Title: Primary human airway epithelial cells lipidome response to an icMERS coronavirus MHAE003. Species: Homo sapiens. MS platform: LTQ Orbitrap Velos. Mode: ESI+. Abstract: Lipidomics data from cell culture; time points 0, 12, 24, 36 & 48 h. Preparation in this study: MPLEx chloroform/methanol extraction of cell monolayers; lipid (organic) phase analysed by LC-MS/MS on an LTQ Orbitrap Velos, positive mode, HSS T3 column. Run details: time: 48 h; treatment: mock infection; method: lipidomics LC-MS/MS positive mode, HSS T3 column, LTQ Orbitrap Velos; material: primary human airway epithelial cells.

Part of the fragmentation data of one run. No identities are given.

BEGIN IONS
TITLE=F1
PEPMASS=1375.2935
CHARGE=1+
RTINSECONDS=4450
535.7072 24
585.6359 18
602.7702 16
630.2892 23
737.0368 17
771.9434 15
839.0869 24
879.6252 19
910.9592 23
927.8684 15
1023.3518 23
1077.4188 20
1119.6637 30
1183.2511 15
1203.6527 25
1221.3838 16
1236.8124 17
1263.8344 17
1269.8834 16
1286.9081 19
1299.0027 27
1312.4752 47
1315.6949 38
1317.7430 18
1339.7853 35
1356.7802 26
1357.7006 100
1370.1553 17
END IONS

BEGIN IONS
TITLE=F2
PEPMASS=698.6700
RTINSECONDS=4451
221.1730 8
369.4478 46
372.3577 9
414.4381 11
455.1240 7
457.4849 7
511.6684 10
553.1250 7
553.8737 25
560.7780 7
567.8990 27
572.9163 7
580.9534 18
581.8263 87
582.5760 12
600.8043 7
622.9807 9
625.7812 8
638.0312 11
638.7586 9
640.7838 10
662.9814 26
664.0032 13
664.7688 9
679.7227 9
680.9259 100
681.8168 78
682.7056 9
END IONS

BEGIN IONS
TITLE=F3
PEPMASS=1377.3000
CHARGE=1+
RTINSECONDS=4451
312.8745 13
765.0100 22
786.8468 27
817.0540 24
831.8658 13
832.6915 13
934.4803 25
1006.1924 13
1130.0731 13
1160.4153 16
1223.6344 16
1229.1989 14
1278.5369 12
1303.0140 20
1310.5249 29
1315.9513 20
1317.2161 16
1318.7046 47
1319.9650 37
1325.0134 15
1331.9496 21
1333.2633 19
1334.7954 23
1340.5717 23
1341.5137 31
1358.8065 44
1359.7197 100
1360.6516 17
END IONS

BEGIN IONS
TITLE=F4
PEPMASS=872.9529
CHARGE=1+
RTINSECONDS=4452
184.1394 7
284.3345 4
494.8644 3
536.6281 4
575.6815 6
578.7997 3
601.8458 3
603.9707 4
605.0150 6
636.9771 32
648.9966 4
687.9344 35
775.0525 19
789.0941 8
813.1865 8
814.4596 5
815.2445 10
816.2427 4
817.1791 9
831.2028 8
836.6562 5
837.3209 5
838.2490 34
841.2092 8
845.2284 7
854.3795 13
855.1925 100
856.2145 89
END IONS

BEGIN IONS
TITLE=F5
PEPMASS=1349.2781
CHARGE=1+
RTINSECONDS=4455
363.3563 15
504.7827 11
663.5079 12
683.0697 11
752.4810 11
829.2675 16
870.0706 12
883.0714 12
979.3966 19
1035.3118 11
1062.0829 19
1097.8074 15
1175.7159 24
1208.4379 43
1220.7606 20
1233.8081 18
1264.9916 37
1269.6960 11
1285.5806 26
1288.6696 27
1289.9882 15
1290.6805 19
1291.8827 16
1293.7009 19
1302.8301 12
1305.6997 12
1331.4064 100
1332.2899 50
END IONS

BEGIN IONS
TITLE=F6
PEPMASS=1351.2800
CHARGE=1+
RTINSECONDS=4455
357.8686 11
393.3334 9
491.3275 11
569.8693 9
666.0223 10
712.0778 11
735.1046 15
741.5450 9
765.0415 16
776.9680 11
778.0625 9
913.7124 11
1003.2061 9
1169.6323 11
1173.5665 11
1206.2284 9
1219.4795 10
1227.5200 10
1263.6118 17
1275.7102 17
1290.0701 9
1291.9056 20
1292.6371 30
1299.2188 15
1302.9226 16
1321.5522 13
1332.6428 29
1333.6807 100
END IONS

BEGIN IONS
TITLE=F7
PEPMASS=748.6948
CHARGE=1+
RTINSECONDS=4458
91.9275 2
184.0732 100
185.0774 4
200.2256 2
346.4006 2
356.1915 3
473.5765 2
492.8043 2
560.4539 2
735.4673 2
END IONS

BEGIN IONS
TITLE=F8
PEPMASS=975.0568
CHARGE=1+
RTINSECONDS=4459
217.1910 2
607.6863 2
647.9282 2
648.9318 2
649.9106 9
651.8094 22
675.7712 51
677.8518 6
701.7925 7
703.8989 16
717.9247 2
866.3220 2
874.1840 2
900.2511 3
912.2692 6
915.1630 5
917.2280 3
919.3866 3
922.3599 13
930.1627 2
938.9291 3
940.2505 75
941.0490 4
943.7198 2
956.3550 10
957.3878 34
958.3438 100
959.4193 2
END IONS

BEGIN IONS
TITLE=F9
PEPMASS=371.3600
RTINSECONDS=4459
95.0856 1
109.1011 2
116.9679 11
118.9846 1
136.1200 1
148.1200 2
149.1329 1
150.1360 1
162.1354 2
175.1486 1
176.1504 1
184.8566 1
195.0356 40
216.1822 2
217.1857 1
235.2328 1
244.2114 1
245.2157 1
258.2308 1
260.2452 1
261.2472 2
268.9490 3
275.2630 1
289.2793 1
310.9965 2
329.0071 2
353.3972 2
371.3579 100
END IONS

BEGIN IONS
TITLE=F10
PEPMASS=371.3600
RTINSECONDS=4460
162.1706 81
176.2245 67
177.1492 35
203.1540 28
206.1851 26
221.2780 53
275.3394 70
329.3218 100
352.6707 53
END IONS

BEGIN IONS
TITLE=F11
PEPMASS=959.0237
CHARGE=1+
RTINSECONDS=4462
885.3402 3
906.2335 12
923.4286 7
924.3038 100
924.9911 3
940.3365 4
941.4396 17
942.2909 34
END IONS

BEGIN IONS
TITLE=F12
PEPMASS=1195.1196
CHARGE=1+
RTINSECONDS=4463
325.3639 4
410.3622 3
477.7932 6
699.9627 4
741.9911 5
770.9990 3
839.2501 4
886.2659 4
979.3104 4
1000.2528 4
1022.5529 4
1037.9802 4
1049.2679 4
1075.5176 4
1082.5300 4
1107.4491 6
1117.3866 5
1133.6606 5
1135.3574 21
1136.4772 6
1137.5140 11
1139.4332 4
1146.6566 5
1148.4713 4
1163.9790 6
1175.0188 5
1177.5204 100
1178.4712 48
END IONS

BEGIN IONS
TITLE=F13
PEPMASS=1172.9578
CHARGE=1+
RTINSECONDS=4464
481.7029 9
668.5834 17
791.0956 7
802.9784 6
833.7368 5
835.5703 5
845.8937 7
865.8577 9
890.9260 8
918.9365 5
919.9349 28
920.9451 100
934.8068 5
941.3727 10
966.5571 6
974.2129 5
981.3164 7
997.1455 5
1001.4200 8
1039.1721 8
1078.9277 12
1117.2515 18
1129.7034 9
1139.6857 7
1143.5427 14
1145.4888 8
1155.4275 77
1156.5807 11
END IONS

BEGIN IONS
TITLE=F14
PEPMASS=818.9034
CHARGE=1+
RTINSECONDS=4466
105.9028 1
132.9798 1
140.8328 1
156.1387 2
184.0730 17
185.0770 2
254.1703 1
273.2156 1
300.3258 4
328.3556 1
338.3751 1
352.7000 1
356.3871 4
417.3987 1
429.1459 1
440.0663 1
534.6043 1
562.6307 3
616.0117 1
800.8951 4
818.9045 100
END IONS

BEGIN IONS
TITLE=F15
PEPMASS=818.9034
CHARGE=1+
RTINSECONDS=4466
184.1563 4
562.9296 6
633.7800 11
758.9896 6
773.1405 7
783.9828 3
801.0331 55
802.1182 100
802.9019 4
END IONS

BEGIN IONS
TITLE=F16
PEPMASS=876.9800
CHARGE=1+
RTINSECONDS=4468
562.9819 9
563.9543 17
590.9908 6
591.9857 13
619.0460 7
620.0550 15
858.4255 100
859.4554 7
END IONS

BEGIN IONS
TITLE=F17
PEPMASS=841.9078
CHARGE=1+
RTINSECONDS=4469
184.1660 12
421.6572 5
477.7403 6
491.6812 9
505.7621 8
519.8397 8
533.7451 10
547.8756 6
561.7549 12
575.8188 9
589.8905 13
603.8865 13
617.8743 9
631.9209 10
645.8826 7
659.9163 8
674.0242 10
687.9376 12
702.0560 12
716.0077 12
730.0870 13
744.1230 5
758.1541 12
772.1771 9
781.8195 6
786.1121 8
824.1492 100
825.2417 6
END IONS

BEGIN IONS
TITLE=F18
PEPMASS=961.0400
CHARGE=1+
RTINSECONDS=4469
539.7800 3
661.8091 2
687.8746 2
898.3483 2
901.2129 3
908.2765 11
925.6328 17
926.2513 100
927.1614 3
942.2496 4
943.3905 25
944.2211 86
END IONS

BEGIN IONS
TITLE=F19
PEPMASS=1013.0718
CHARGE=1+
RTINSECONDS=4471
675.7533 5
728.9297 4
732.8667 4
734.5432 3
744.7223 3
757.9298 3
793.2992 4
842.1439 3
868.9556 6
897.0385 4
929.5986 3
939.5376 3
940.4420 3
951.2661 3
954.2775 10
955.2078 4
956.2704 10
958.2710 10
968.4023 6
971.4895 3
972.3667 4
978.3901 10
979.1694 17
982.4327 4
986.1184 8
996.2202 100
997.3350 38
1004.6041 3
END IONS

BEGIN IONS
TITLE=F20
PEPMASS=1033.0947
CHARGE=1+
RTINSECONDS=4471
110.0773 6
115.0755 9
121.0768 5
123.1168 6
136.9464 6
184.0730 100
218.1133 6
237.9857 6
276.7931 6
331.6772 5
346.9720 6
404.0829 5
418.7776 6
519.5222 7
565.3444 7
769.7187 7
END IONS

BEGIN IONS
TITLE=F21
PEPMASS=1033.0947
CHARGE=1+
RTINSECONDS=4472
607.8002 11
634.8720 10
649.0114 10
649.7964 12
705.9585 11
730.8931 10
731.8821 32
732.9847 17
733.9515 24
746.0281 12
760.0070 16
776.0780 10
902.3816 10
948.2192 12
968.3610 24
970.3339 17
973.1090 17
974.1892 17
977.1783 17
980.3719 13
984.1704 27
997.2814 26
998.3665 22
1000.1025 81
1014.5648 22
1015.2896 91
1016.2761 100
1024.3688 9
END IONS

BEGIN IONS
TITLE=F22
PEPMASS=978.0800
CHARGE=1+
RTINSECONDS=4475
651.8962 3
652.9156 3
677.9614 3
678.9789 6
847.2723 9
922.2791 4
923.2512 2
942.2601 11
943.3779 12
959.5542 7
960.3798 100
961.3268 8
END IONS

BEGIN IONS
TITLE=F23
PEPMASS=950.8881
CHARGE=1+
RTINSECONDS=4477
551.6786 6
565.8107 3
579.7365 4
591.7638 4
635.7668 9
650.0618 8
651.8026 100
652.8732 4
663.9569 5
677.8766 29
679.8508 4
692.0292 3
705.9799 4
805.9524 5
866.2561 3
875.0747 5
890.5356 5
891.9567 9
893.0487 7
904.2419 5
915.2043 5
916.1608 10
922.2400 4
923.3892 5
932.2437 24
933.1664 59
934.1436 26
942.0980 4
END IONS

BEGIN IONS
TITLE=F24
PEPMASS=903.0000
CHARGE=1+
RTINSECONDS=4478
547.8374 4
563.9191 8
564.8292 12
575.8630 5
577.8208 4
579.9144 4
590.9139 6
601.7551 3
603.0875 3
603.7719 85
604.8969 3
605.8142 4
629.8815 6
631.9042 4
662.9014 3
665.1219 3
666.0941 5
666.9933 19
843.2727 4
844.5035 6
845.3152 14
859.2198 3
867.3030 4
868.2723 5
884.2659 15
885.3243 70
886.2112 100
886.9891 4
END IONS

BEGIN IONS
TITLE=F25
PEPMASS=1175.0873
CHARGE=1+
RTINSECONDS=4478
544.7330 9
608.9628 6
669.8466 6
769.1917 8
806.9568 10
850.1320 6
894.8047 7
896.1893 6
905.0428 6
919.2474 5
921.0129 7
922.1001 11
922.9401 50
923.9226 10
935.1221 7
1046.6177 6
1049.2490 5
1087.5718 10
1092.7567 5
1117.1069 7
1118.6838 25
1119.5177 31
1129.2211 6
1132.2379 5
1139.5179 5
1141.6196 6
1157.4730 100
1158.3853 18
END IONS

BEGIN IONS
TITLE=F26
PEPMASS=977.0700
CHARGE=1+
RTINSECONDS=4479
651.7388 10
677.8445 45
705.8933 3
924.3831 5
941.3959 10
942.3820 21
958.4883 9
959.3689 100
960.3071 28
END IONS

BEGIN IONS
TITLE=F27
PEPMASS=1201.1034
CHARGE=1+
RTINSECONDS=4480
434.1594 7
496.0117 6
520.7821 6
575.6729 6
640.9147 9
652.7957 8
668.5905 9
739.0391 6
895.0050 6
919.2264 8
928.4312 10
942.0828 6
945.3140 11
949.4524 11
1035.3513 7
1042.3270 7
1066.5801 7
1113.6152 6
1117.7057 6
1123.8168 6
1141.2098 18
1143.4307 6
1145.6000 9
1147.5247 6
1165.6644 15
1182.8820 24
1183.5319 100
1184.5417 11
END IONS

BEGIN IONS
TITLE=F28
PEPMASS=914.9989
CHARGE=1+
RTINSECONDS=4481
193.1037 3
592.8422 5
604.7477 3
645.9963 3
648.9547 3
705.0323 4
732.8887 2
747.1068 3
752.2312 2
774.2068 3
817.2079 9
831.1277 6
839.1948 2
855.2671 5
856.4307 5
857.1932 14
858.3398 4
859.3148 7
865.4169 4
872.2632 4
873.2417 9
879.0393 9
880.2966 30
881.1237 3
882.1958 4
883.3224 7
897.1243 100
898.2417 75
END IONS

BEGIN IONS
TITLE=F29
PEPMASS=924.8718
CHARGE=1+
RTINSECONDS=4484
517.8069 5
560.6895 4
601.7272 4
625.9286 16
629.8587 4
642.7988 4
650.8732 6
651.9290 32
659.0908 5
672.0254 4
678.8683 4
728.0940 5
746.4208 4
822.1615 5
852.3022 4
865.1663 6
866.1476 7
867.3093 13
868.2852 4
869.1467 6
881.2023 4
888.9738 5
889.9459 8
892.9475 6
906.2649 40
907.2299 100
908.0251 26
909.0502 5
END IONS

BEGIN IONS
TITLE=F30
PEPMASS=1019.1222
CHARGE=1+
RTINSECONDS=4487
106.9138 100
149.0403 61
184.0726 100
256.8571 72
623.6168 67
712.4928 59
712.5897 67
719.7383 70
823.8234 68
920.9809 75
924.6693 71
1003.6724 92
END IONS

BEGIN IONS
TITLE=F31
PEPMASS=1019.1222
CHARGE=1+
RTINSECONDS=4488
579.8734 3
607.7749 6
689.8990 3
717.8884 10
719.8336 2
746.0092 9
959.1893 2
964.1434 2
983.4224 9
984.3356 3
1000.4639 3
1001.3831 100
1002.4246 4
END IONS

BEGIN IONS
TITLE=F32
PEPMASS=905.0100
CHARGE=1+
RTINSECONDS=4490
549.8514 2
577.8435 4
595.9924 2
603.8301 17
604.7668 9
605.8698 34
606.9946 2
631.9496 3
647.8092 11
648.8342 14
649.8387 3
842.1626 2
845.0778 4
846.0760 3
846.9731 3
870.1926 3
886.3165 9
887.2784 33
888.1958 100
END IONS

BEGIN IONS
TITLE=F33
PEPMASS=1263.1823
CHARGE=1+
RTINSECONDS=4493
285.1799 5
299.9468 5
645.9800 5
662.2115 5
669.0416 5
682.2411 5
723.0928 7
845.9541 5
879.0635 5
887.1469 6
893.1935 5
941.7570 6
969.3479 7
1006.5298 4
1009.0144 11
1023.3811 5
1037.3259 6
1094.6356 5
1109.5565 5
1165.5331 7
1190.7267 5
1204.6208 20
1206.2844 13
1207.5876 6
1234.2638 11
1245.6979 28
1246.6469 57
1247.5487 100
END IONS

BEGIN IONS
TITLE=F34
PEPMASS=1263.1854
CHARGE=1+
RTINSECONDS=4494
415.4827 6
483.7601 5
531.7667 4
545.5815 6
557.7405 4
577.8027 4
599.8146 4
639.8386 5
749.9603 5
810.0093 4
818.0104 5
824.2203 4
838.1403 4
918.0753 5
1008.9998 5
1022.3168 6
1028.4419 4
1096.5707 4
1122.3666 6
1136.4465 4
1164.5492 4
1203.7758 5
1204.7604 6
1217.7369 6
1244.7252 21
1245.7626 42
1246.5159 100
1247.4684 5
END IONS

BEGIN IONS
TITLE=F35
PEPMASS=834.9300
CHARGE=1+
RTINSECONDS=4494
268.2995 10
269.3028 7
272.2947 34
273.2979 24
282.3155 11
283.3186 9
296.3306 23
297.3345 20
298.3357 4
300.3258 89
301.3290 70
302.3323 16
310.3475 4
324.3625 9
325.3654 8
328.3571 30
329.3606 27
330.3641 5
338.3767 5
339.3816 5
352.3937 9
353.3964 10
356.3885 27
357.3919 31
358.3943 7
815.9164 8
816.9174 17
834.9292 100
END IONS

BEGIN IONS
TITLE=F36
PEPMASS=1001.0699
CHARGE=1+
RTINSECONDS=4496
538.8982 9
677.0875 4
881.3988 2
927.4587 13
928.2792 2
929.3040 2
941.2168 9
942.1567 3
943.1691 4
948.4164 11
955.6199 3
965.1609 5
966.4387 100
967.5829 2
971.3944 5
982.7976 12
983.5151 36
984.4086 24
985.2252 4
END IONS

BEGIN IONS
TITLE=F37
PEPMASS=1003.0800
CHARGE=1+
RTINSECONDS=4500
539.9934 4
634.7211 3
677.0157 3
737.1112 3
891.3403 9
903.3434 4
908.5570 3
914.9093 6
916.6810 4
929.3638 6
930.5020 4
943.3895 9
944.3665 7
945.2600 6
950.3564 6
957.6658 4
959.4269 4
961.1624 4
966.8231 4
967.6893 10
968.3506 100
969.2272 6
975.4762 3
984.7943 7
985.5167 48
986.4269 86
987.4889 4
994.6012 4
END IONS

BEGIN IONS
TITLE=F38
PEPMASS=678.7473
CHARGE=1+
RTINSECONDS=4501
273.2985 16
301.0379 26
357.4200 4
422.6692 5
440.7162 5
464.8669 8
466.7592 5
478.7676 3
506.7186 7
508.8254 5
520.8077 9
524.8333 9
548.9402 23
566.7297 4
576.8693 4
590.8975 23
602.7154 5
604.9280 5
617.6976 4
618.7609 12
620.6273 7
621.8267 4
622.9362 8
632.9875 4
634.9860 13
642.8520 4
660.8497 99
661.8211 100
END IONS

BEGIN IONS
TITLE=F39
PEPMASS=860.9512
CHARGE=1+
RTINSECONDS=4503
99.0313 3
184.0732 16
201.2261 3
203.9827 3
225.9230 3
282.3144 9
296.3303 3
300.3259 56
328.3575 4
335.3752 3
338.3774 6
356.3876 43
400.2286 3
477.2606 3
579.0419 3
860.9482 100
END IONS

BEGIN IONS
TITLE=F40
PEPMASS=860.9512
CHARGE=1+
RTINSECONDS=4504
608.4364 3
675.8729 3
800.9829 5
801.8434 3
842.4618 9
843.2886 27
844.1859 100
845.1355 3
END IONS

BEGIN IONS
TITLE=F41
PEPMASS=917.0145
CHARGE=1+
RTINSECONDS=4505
577.8167 2
593.0516 3
594.9637 3
605.0175 4
618.0183 2
620.0299 2
632.9363 5
633.9810 4
648.8984 2
660.9943 3
818.2080 3
819.1022 2
856.8278 8
858.2592 5
859.1589 2
872.2271 3
881.3068 5
882.2086 11
886.3940 3
888.6368 2
898.4142 18
899.3391 74
900.2289 100
901.1118 2
END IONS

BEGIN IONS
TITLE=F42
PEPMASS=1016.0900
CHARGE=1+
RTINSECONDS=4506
429.3370 6
475.7914 6
510.9260 8
648.1602 7
659.9561 5
691.8890 7
695.6926 6
704.0439 6
858.2228 6
888.4564 9
896.5281 7
903.3047 7
914.5649 5
929.7372 11
942.1686 9
954.3273 7
955.5730 10
956.5958 7
958.2632 7
970.4352 9
971.2565 9
980.4229 6
981.4894 52
984.5411 6
986.4072 6
998.4171 100
999.3600 49
1006.9393 8
END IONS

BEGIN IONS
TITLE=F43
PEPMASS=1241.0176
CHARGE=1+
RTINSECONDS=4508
578.8014 6
632.7758 6
644.9578 5
652.9352 19
680.7859 18
694.7755 6
771.9543 5
972.4434 5
987.0923 7
989.2681 5
1013.2708 5
1056.4424 5
1064.5762 4
1067.3849 6
1070.5276 7
1095.0687 6
1109.6840 6
1113.3683 6
1150.8774 8
1165.5449 6
1166.6421 5
1181.5427 8
1195.4922 7
1205.3544 17
1212.5160 8
1222.7324 25
1223.5328 100
1224.4905 13
END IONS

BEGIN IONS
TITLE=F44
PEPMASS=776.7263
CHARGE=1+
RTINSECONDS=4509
97.1012 7
184.0729 100
254.2838 12
270.3148 22
271.3203 12
272.2940 14
282.3148 29
296.3300 29
300.3263 47
327.3292 7
339.2801 6
426.3113 6
429.8021 6
448.4077 8
492.5486 46
520.5808 64
521.9457 7
527.3923 7
545.2443 9
545.3160 6
560.2599 8
578.1296 8
758.8522 12
END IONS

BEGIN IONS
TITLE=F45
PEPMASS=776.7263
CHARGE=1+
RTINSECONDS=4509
492.7223 34
493.8986 4
520.8092 51
521.6724 4
536.5889 5
548.7430 3
551.0358 4
576.9180 7
591.5672 16
618.7649 4
635.9710 4
646.9402 4
652.9305 5
660.9651 4
714.9788 4
716.8105 9
717.8406 5
718.8241 17
721.0568 8
731.1595 8
732.0594 6
733.8678 11
741.0005 5
741.9606 5
758.2683 16
759.0837 73
760.0345 100
767.7009 5
END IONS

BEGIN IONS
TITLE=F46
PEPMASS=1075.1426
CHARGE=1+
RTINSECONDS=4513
662.7211 6
757.5073 7
801.2324 6
810.9824 7
853.1406 6
963.3915 7
990.5272 5
991.8823 7
992.6085 7
998.2938 29
999.3467 7
1004.4575 6
1010.4644 25
1012.7333 8
1014.6277 13
1015.3744 14
1017.1836 10
1018.8910 7
1022.4784 13
1026.6188 11
1028.1754 75
1032.3544 6
1038.9988 6
1039.7052 15
1040.4111 24
1056.7555 32
1057.5515 100
1058.3344 43
END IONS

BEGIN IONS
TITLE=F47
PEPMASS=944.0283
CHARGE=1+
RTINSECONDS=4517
620.9017 3
676.8205 2
884.3114 2
885.2053 5
886.2644 5
887.2041 10
899.1101 3
902.6481 4
909.2853 3
910.3904 6
913.3805 3
926.4521 10
927.4321 59
928.2905 100
928.9136 4
END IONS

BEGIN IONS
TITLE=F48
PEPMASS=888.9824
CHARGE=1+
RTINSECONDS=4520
549.9268 2
562.7372 4
590.9065 4
607.9832 2
619.7561 3
636.7574 2
668.1852 2
677.0143 2
764.9470 2
802.0159 4
803.9897 2
817.2008 4
829.2377 9
830.3527 5
831.0686 9
842.2898 3
843.4789 2
844.3850 4
845.2104 3
853.1119 5
854.2600 5
855.1451 3
871.0400 51
872.1732 100
END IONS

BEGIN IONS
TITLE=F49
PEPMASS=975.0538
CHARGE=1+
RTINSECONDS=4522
915.9512 3
916.7617 2
922.3118 2
940.2340 6
956.4979 5
957.3138 10
958.3164 100
958.9916 2
END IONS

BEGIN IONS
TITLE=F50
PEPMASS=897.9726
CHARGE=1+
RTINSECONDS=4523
435.6870 7
463.7458 6
505.7751 7
533.8610 7
547.7810 8
561.8777 6
575.8495 8
589.8584 7
603.8403 10
617.9211 12
631.9661 10
645.9396 7
673.9673 8
687.9281 9
702.1536 11
716.0922 7
730.0878 9
744.1499 10
758.1749 12
772.1281 10
786.0995 7
800.2476 10
814.1721 12
824.1697 7
828.1334 14
842.1925 15
880.1780 100
881.1022 9
END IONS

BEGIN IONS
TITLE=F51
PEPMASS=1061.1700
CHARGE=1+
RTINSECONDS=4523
115.1345 9
169.9483 10
182.2103 10
184.0733 100
222.8869 9
241.0491 10
254.0673 9
260.2303 9
279.3347 9
288.0981 8
324.1324 9
347.6521 10
357.3275 9
420.8489 12
494.2884 9
611.1446 9
637.4173 10
687.9540 11
740.1007 9
841.3155 9
910.6846 10
END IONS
